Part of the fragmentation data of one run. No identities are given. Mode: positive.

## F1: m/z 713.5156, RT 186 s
583.197:39
661.601:36
711.328:38
711.401:36
711.496:50
713.514:999

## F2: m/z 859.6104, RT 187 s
139.114:87
799.590:61
800.579:105
855.615:41
857.628:193
859.610:999

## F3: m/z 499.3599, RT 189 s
143.119:999
144.123:184
173.136:59
189.161:164
284.137:63
285.228:758
286.231:201
321.208:86
453.323:83
499.359:544

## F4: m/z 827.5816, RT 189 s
379.246:75
767.558:164
768.559:60
794.864:47
825.566:102
827.585:999

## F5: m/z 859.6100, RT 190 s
249.145:19
408.290:15
408.852:17
799.593:96
800.591:56
801.590:24
802.600:18
857.617:31
859.611:999

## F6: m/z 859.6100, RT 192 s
408.779:12
799.587:96
800.587:51
801.586:13
855.583:16
857.619:20
859.610:999

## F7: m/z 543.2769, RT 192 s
275.072:208
331.099:671
332.101:229
414.186:364
415.159:177
446.173:148
455.187:999
456.192:300
525.261:204
543.277:963

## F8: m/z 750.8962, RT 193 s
161.099:84
715.840:88
728.870:121
729.374:103
732.428:81
742.909:77
743.425:75
743.891:81
748.551:90
750.897:999

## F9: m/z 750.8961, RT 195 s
100.113:78
692.859:98
705.868:76
728.875:142
731.924:78
732.423:77
742.911:93
743.417:270
743.905:76
750.897:999

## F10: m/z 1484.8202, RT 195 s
750.897:481
751.401:390
751.898:249
758.870:77
759.864:63
1462.843:98
1463.842:208
1464.850:95
1465.859:78
1484.822:999

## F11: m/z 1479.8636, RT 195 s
385.237:171
750.895:679
751.397:999
751.898:373
752.400:210
1444.839:208
1462.835:816
1463.845:559
1464.848:377
1465.837:143

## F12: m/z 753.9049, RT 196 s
715.366:110
729.378:109
732.880:124
743.417:133
743.912:127
750.897:679
751.397:999
751.899:447
752.400:235
753.904:331

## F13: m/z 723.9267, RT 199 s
100.112:191
191.103:166
219.099:155
231.132:144
239.138:99
261.121:104
344.218:101
714.922:116
720.564:148
723.927:999

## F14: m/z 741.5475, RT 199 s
191.099:71
217.130:69
233.129:106
689.530:81
705.525:69
707.544:118
708.543:69
726.549:88
734.913:110
741.547:999

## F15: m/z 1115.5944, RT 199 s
442.218:60
443.187:51
482.247:71
483.219:54
523.250:211
524.251:48
551.279:66
569.293:999
570.295:395
571.303:98

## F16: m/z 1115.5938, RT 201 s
442.214:91
443.187:124
444.202:47
474.206:65
483.219:92
523.250:87
551.284:64
569.290:999
570.295:300
571.297:110

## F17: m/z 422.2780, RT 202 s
349.164:207
367.182:113
374.257:154
383.260:147
383.761:91
391.232:84
392.270:157
392.768:174
393.264:100
422.277:999

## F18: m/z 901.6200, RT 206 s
293.211:30
455.263:28
781.576:59
841.598:157
841.710:31
842.597:65
901.621:999

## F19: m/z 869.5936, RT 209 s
809.574:75
810.574:120
869.594:999

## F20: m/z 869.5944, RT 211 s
749.554:55
750.575:27
809.579:75
810.576:39
811.575:23
867.581:50
869.594:999

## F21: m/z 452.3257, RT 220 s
253.219:159
271.227:174
299.205:753
299.704:337
308.211:805
308.711:511
309.172:388
327.183:999
328.188:194
345.195:285

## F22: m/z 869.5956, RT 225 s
269.171:9
509.267:8
731.543:8
749.557:20
807.550:10
809.575:77
810.577:32
811.579:17
867.582:27
869.594:999

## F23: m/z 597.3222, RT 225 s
293.207:87
311.219:999
312.225:110
331.100:153
373.148:127
469.237:107
471.216:105
509.259:63
510.284:85
597.322:414

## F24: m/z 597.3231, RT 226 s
185.042:270
201.037:172
311.218:999
331.099:288
387.166:149
469.241:154
471.220:333
510.274:105
551.283:126
597.323:538

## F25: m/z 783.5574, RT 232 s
175.149:48
275.193:49
437.189:184
671.434:59
723.542:191
724.539:148
724.628:70
725.550:49
781.526:105
783.558:999

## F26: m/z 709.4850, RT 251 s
537.332:36
549.409:70
597.360:18
631.460:39
632.455:37
649.463:210
650.468:90
651.467:17
691.464:22
709.485:999

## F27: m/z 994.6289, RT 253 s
217.193:117
235.206:174
236.208:38
327.253:137
328.257:51
489.305:39
506.330:78
507.333:30
511.287:999
512.290:52

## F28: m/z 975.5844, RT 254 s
327.253:37
487.286:294
488.292:92
511.287:999
512.290:276
513.293:114

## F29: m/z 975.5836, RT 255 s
328.256:22
487.287:283
488.293:53
489.288:21
506.330:20
509.269:29
511.287:999
512.290:315
513.291:48

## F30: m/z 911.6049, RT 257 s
211.205:88
285.241:160
286.245:34
445.225:48
447.296:381
448.296:101
448.349:37
851.580:71
852.584:38
911.607:999

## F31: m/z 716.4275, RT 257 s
156.040:77
252.130:227
261.135:269
403.253:157
484.281:999
484.781:524
485.282:233
485.789:120
487.289:254
503.251:94

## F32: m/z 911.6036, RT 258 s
211.203:59
285.240:176
303.244:71
447.293:372
448.298:79
449.303:58
851.582:82
852.585:65
909.572:49
911.607:999

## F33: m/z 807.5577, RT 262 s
413.250:79
487.295:50
729.516:45
747.539:205
748.539:70
789.561:100
807.558:999

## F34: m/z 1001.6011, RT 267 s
303.247:23
353.262:46
487.287:999
488.289:293
489.293:41
535.286:21
537.302:899
537.372:39
538.306:312
539.309:59

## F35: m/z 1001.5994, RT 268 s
261.220:26
487.288:999
488.290:319
489.294:52
537.303:967
538.305:250
539.307:50

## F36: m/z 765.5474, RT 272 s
218.118:16
284.189:16
306.182:12
307.168:19
310.198:12
324.192:26
487.284:30
763.546:22
765.547:999

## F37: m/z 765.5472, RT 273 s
212.127:20
306.179:25
324.195:33
325.189:14
358.221:17
509.270:18
652.369:22
763.466:18
763.534:36
765.548:999

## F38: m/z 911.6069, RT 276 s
275.206:6
731.545:7
791.565:15
792.569:5
851.583:71
852.588:33
853.588:14
890.626:11
911.608:999

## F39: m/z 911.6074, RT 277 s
210.148:10
731.544:6
791.566:16
851.583:56
852.589:32
853.594:7
890.626:5
891.627:6
909.529:7
911.608:999

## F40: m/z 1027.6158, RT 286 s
261.220:42
324.191:39
511.286:47
513.302:336
513.376:29
514.302:133
515.313:32
537.302:999
538.305:487
539.309:57

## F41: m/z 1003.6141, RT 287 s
329.266:45
330.277:29
487.286:202
511.286:66
512.293:29
513.302:999
514.306:360
515.307:94
537.302:222
538.306:68

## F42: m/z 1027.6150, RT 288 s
358.226:32
511.286:29
513.302:498
514.307:110
535.298:24
537.304:999
538.305:440
539.307:122
540.320:36
770.455:32

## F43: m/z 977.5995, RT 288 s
303.250:54
329.266:65
487.287:999
488.290:485
489.290:80
490.293:43
511.281:34
513.302:616
514.303:183
515.305:92

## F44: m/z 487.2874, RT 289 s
121.103:47
135.116:67
219.209:106
235.204:61
237.223:115
311.256:87
329.264:50
487.287:999

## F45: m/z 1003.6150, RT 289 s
237.221:62
329.268:54
487.287:252
488.288:80
511.292:54
513.304:999
514.306:291
515.311:77
537.303:388
538.307:174

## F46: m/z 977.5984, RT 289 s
237.215:50
285.242:46
353.273:36
487.287:999
488.287:349
489.297:42
511.289:47
513.302:606
514.306:163
515.303:36

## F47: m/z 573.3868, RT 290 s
109.103:40
190.083:73
217.098:73
220.094:115
313.272:52
331.287:54
460.304:73
541.360:171
542.358:62
573.386:999

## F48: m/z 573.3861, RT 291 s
190.083:56
217.093:70
220.092:332
261.122:79
277.113:65
331.280:64
541.359:282
542.365:128
543.379:93
573.386:999

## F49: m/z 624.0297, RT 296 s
291.934:41
331.953:32
393.968:40
415.972:42
455.986:34
475.992:61
477.987:86
540.003:156
558.013:62
622.029:999

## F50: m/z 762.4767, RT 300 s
157.121:350
236.166:325
280.190:352
294.205:421
307.166:225
324.193:684
326.234:235
346.173:999
600.874:341
671.429:269

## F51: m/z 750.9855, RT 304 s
125.096:163
157.122:295
280.190:306
294.206:141
306.180:350
307.167:208
312.217:394
324.192:999
325.194:192
326.232:144

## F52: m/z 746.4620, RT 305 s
125.096:122
157.122:243
280.190:395
294.203:127
306.181:457
307.164:342
312.216:430
324.192:999
326.231:123
411.296:168

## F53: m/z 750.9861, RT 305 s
125.096:85
157.122:260
222.149:82
280.191:226
294.206:100
306.181:246
307.166:145
312.216:253
324.192:999
325.195:169

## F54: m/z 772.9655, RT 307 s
280.189:251
281.199:164
324.189:170
346.172:249
358.219:196
769.961:695
770.460:707
770.959:553
771.463:241
772.966:999

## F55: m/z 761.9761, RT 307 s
125.095:176
157.122:357
222.148:158
280.190:480
306.180:213
312.217:454
324.192:547
325.193:161
346.174:999
347.175:229

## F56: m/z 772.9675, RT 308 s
280.191:133
306.182:168
346.171:204
358.224:207
748.441:162
769.965:467
770.461:934
770.961:580
771.462:160
772.965:999

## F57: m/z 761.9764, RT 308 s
125.096:215
157.122:458
222.150:165
280.191:668
307.166:151
312.217:424
313.219:150
324.191:601
326.232:149
346.174:999

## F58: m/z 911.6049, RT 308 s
147.120:46
210.144:55
324.194:96
513.291:43
732.546:62
791.566:61
851.579:72
852.581:84
911.604:999

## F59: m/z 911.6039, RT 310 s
791.567:110
851.577:92
852.586:54
890.619:62
909.584:73
911.603:999

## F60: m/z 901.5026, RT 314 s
434.216:30
829.438:64
880.525:35
897.525:33
897.605:46
901.503:999

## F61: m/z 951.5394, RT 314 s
464.239:44
525.266:72
526.266:54
537.298:49
623.351:39
801.487:60
947.557:89
948.537:86
949.553:43
951.542:999

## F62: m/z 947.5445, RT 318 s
291.166:147
449.264:182
507.243:242
536.368:296
554.394:192
639.396:196
640.406:166
800.471:242
802.472:177
947.551:999

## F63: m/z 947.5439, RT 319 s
284.187:333
291.166:594
312.180:507
483.247:538
525.260:999
539.317:599
800.476:645
801.483:400
945.529:886
947.541:942

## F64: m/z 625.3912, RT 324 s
287.942:49
393.971:48
455.985:82
477.984:89
540.006:98
541.010:53
558.011:71
622.027:999
623.034:322
625.391:896

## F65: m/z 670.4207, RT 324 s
259.122:130
419.220:78
670.420:999

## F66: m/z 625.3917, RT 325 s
287.951:32
331.951:31
540.010:40
558.019:35
559.007:37
622.028:414
622.436:34
623.037:83
623.182:34
625.392:999

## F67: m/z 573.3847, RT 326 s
133.085:218
165.092:130
177.112:203
233.191:354
277.215:236
447.259:150
542.362:118
559.384:999
560.388:165
573.386:489

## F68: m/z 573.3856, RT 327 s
121.065:185
133.085:298
165.089:108
177.114:133
233.190:394
277.214:323
447.256:290
559.383:999
560.389:184
573.388:412

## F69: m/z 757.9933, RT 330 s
125.096:130
157.122:355
236.165:121
294.207:443
306.181:305
307.168:185
324.192:999
325.195:176
326.233:449
327.235:92

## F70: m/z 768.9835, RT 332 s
125.096:210
157.122:431
236.165:283
294.206:878
306.180:187
324.192:820
326.233:627
346.174:999
752.969:178
753.473:180

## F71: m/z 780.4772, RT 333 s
294.206:147
326.231:179
346.175:212
755.451:147
776.968:846
777.471:999
777.972:493
778.473:211
778.961:133
780.475:963

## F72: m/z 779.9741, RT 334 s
157.123:66
294.206:80
326.232:109
346.172:180
755.457:60
776.968:488
777.470:999
777.970:424
778.472:153
779.976:697

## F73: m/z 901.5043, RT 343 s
210.148:21
873.503:22
880.526:36
901.504:999

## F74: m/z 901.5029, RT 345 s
210.147:26
413.245:20
515.316:15
880.516:17
901.502:999

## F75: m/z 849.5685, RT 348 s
516.340:41
729.528:94
771.535:92
789.545:151
791.557:53
792.544:40
810.578:48
831.564:62
849.568:999

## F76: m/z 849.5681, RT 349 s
225.119:50
455.251:72
515.316:70
516.318:61
729.524:50
772.533:51
789.556:129
790.547:49
831.554:116
849.569:999

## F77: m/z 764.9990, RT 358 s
125.096:185
157.123:341
236.162:235
294.204:417
306.181:201
307.165:157
324.191:999
325.196:204
326.230:500
369.255:148

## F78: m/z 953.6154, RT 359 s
210.149:98
412.244:48
833.568:41
893.530:57
893.589:92
894.594:110
895.523:33
932.634:51
951.589:41
953.616:999

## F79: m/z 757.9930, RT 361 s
157.122:327
236.163:204
294.205:510
306.180:512
307.169:128
324.191:999
325.196:241
326.233:359
327.237:147
411.299:113

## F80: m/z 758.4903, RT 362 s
125.096:200
157.121:518
236.166:222
294.206:581
306.183:305
307.167:247
310.212:181
324.191:999
325.193:327
326.232:790

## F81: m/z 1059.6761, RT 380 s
265.253:84
269.175:47
515.318:108
541.333:999
542.335:356
543.343:82

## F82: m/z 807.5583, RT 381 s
747.533:150
748.550:35
805.531:59
807.557:999

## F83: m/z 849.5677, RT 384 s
789.551:46
790.550:54
849.570:999

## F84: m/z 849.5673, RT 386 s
789.545:99
790.553:49
849.569:999

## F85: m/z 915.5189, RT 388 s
915.521:999
915.667:63

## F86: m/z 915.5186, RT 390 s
313.280:47
337.239:52
379.290:51
915.519:999

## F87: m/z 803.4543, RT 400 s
165.125:254
172.094:218
234.106:211
612.361:129
676.357:421
677.367:356
747.537:184
750.560:110
786.581:251
803.456:999

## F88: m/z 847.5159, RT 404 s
261.218:87
276.200:41
354.272:71
495.261:34
535.285:105
537.301:91
538.308:49
689.905:35
845.500:36
847.516:999

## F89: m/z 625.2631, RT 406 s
287.954:87
309.947:70
393.970:80
477.985:145
501.227:78
540.000:147
541.012:100
622.028:999
623.032:322
625.268:167

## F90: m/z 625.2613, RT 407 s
269.936:97
311.950:70
353.956:87
455.986:88
477.983:102
539.218:57
540.004:83
622.028:999
623.029:262
625.264:120

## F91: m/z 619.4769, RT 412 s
289.942:397
331.948:263
393.974:290
421.402:523
455.988:438
457.419:522
475.996:486
477.991:780
540.006:999
558.019:421

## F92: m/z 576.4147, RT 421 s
161.130:65
318.150:75
349.174:77
393.216:56
413.377:145
414.379:93
500.339:78
574.383:68
576.413:999

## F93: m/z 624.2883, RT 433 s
351.959:65
393.970:60
475.989:81
540.006:139
558.011:80
561.247:342
562.252:123
563.266:72
622.028:999
624.285:281

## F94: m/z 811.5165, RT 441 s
227.164:46
285.244:36
303.252:78
485.269:43
486.267:34
487.286:132
491.355:28
509.272:31
808.563:32
811.515:999

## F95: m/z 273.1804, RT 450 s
212.207:47
215.108:51
229.216:86
230.220:264
231.226:56
247.230:56
248.227:55
273.179:999

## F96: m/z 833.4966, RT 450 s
275.201:67
299.164:62
313.273:69
327.255:101
430.232:54
437.253:59
581.340:68
605.286:94
623.292:57
833.497:999

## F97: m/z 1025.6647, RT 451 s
177.129:31
273.175:50
285.245:19
809.569:45
965.636:29
1023.640:27
1025.664:999

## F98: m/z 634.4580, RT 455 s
144.065:573
145.068:272
320.259:247
459.437:262
460.440:337
613.477:673
614.479:223
615.479:240
632.488:263
634.456:999

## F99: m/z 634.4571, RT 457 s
145.069:177
219.156:195
233.172:154
241.142:160
405.402:239
423.416:175
459.439:413
613.471:356
614.485:195
634.458:999

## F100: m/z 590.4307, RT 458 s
393.350:90
411.360:70
447.284:90
590.431:999

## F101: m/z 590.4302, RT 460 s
393.211:57
411.362:44
461.331:46
590.430:999

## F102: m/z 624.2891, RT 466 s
517.258:78
518.264:54
533.254:78
540.005:55
561.249:999
562.252:327
563.261:119
573.249:46
622.029:378
624.289:435

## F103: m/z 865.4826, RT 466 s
261.221:252
275.199:206
354.271:259
494.397:217
537.303:407
811.489:200
829.505:690
830.512:409
863.535:168
865.483:999

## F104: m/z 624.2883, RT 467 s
413.973:74
477.994:78
517.258:138
533.253:84
540.006:157
561.248:999
562.251:425
563.259:115
622.027:983
624.288:479

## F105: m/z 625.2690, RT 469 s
521.251:116
540.005:129
561.246:378
562.254:170
566.252:151
581.272:222
622.026:999
623.029:331
623.286:494
625.268:622

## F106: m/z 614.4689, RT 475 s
461.231:91
479.316:93
505.246:139
520.240:83
551.257:95
594.266:109
611.277:955
612.280:284
612.396:88
614.465:999

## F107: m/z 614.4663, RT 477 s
478.226:73
502.227:64
505.248:75
551.255:69
552.260:75
561.238:71
610.273:84
611.277:999
612.278:463
614.467:326

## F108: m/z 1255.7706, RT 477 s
609.271:999
610.273:377
611.276:103
669.491:72

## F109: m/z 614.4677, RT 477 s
479.231:73
533.244:78
552.263:81
553.264:63
561.240:82
593.262:69
610.279:82
611.276:999
612.280:363
614.470:205

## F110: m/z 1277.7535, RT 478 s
609.258:90
610.272:83
611.261:64
631.251:81
669.488:999
670.491:509
671.494:236
672.507:48

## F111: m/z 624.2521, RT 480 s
475.991:56
477.986:63
491.206:185
492.211:88
536.239:243
537.239:96
540.004:125
561.242:56
622.029:999
624.250:216

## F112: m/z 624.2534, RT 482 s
393.971:102
477.227:75
477.997:94
478.228:67
491.206:215
536.243:142
537.243:112
540.008:109
622.029:999
624.254:217

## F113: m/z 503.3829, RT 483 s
107.086:81
135.080:31
233.225:185
234.230:48
257.226:31
305.164:30
390.301:999
391.303:294
392.309:46
501.371:30

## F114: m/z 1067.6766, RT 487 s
293.209:30
791.562:23
851.583:52
852.587:40
1007.660:42
1008.655:27
1045.707:32
1067.674:999

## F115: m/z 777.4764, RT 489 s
100.112:101
268.089:99
387.262:73
447.287:102
563.395:84
583.438:123
650.374:263
651.374:91
775.451:139
777.474:999

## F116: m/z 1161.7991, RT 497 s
317.250:78
407.270:75
851.586:121
852.574:129
993.689:95
1033.733:81
1075.728:55
1106.754:72
1143.818:66
1161.799:999

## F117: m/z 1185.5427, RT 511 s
591.260:114
592.263:47
593.276:999
594.278:411
595.281:89

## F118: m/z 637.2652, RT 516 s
491.244:262
492.247:97
501.229:95
505.264:54
535.234:104
550.258:712
551.258:309
552.263:74
563.229:76
637.263:999

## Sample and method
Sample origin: Cyanobacteria
MS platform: maXis
Project: Cyanobacteria Plate 32 33 34
Tags: cyanobacterial extracts
Repository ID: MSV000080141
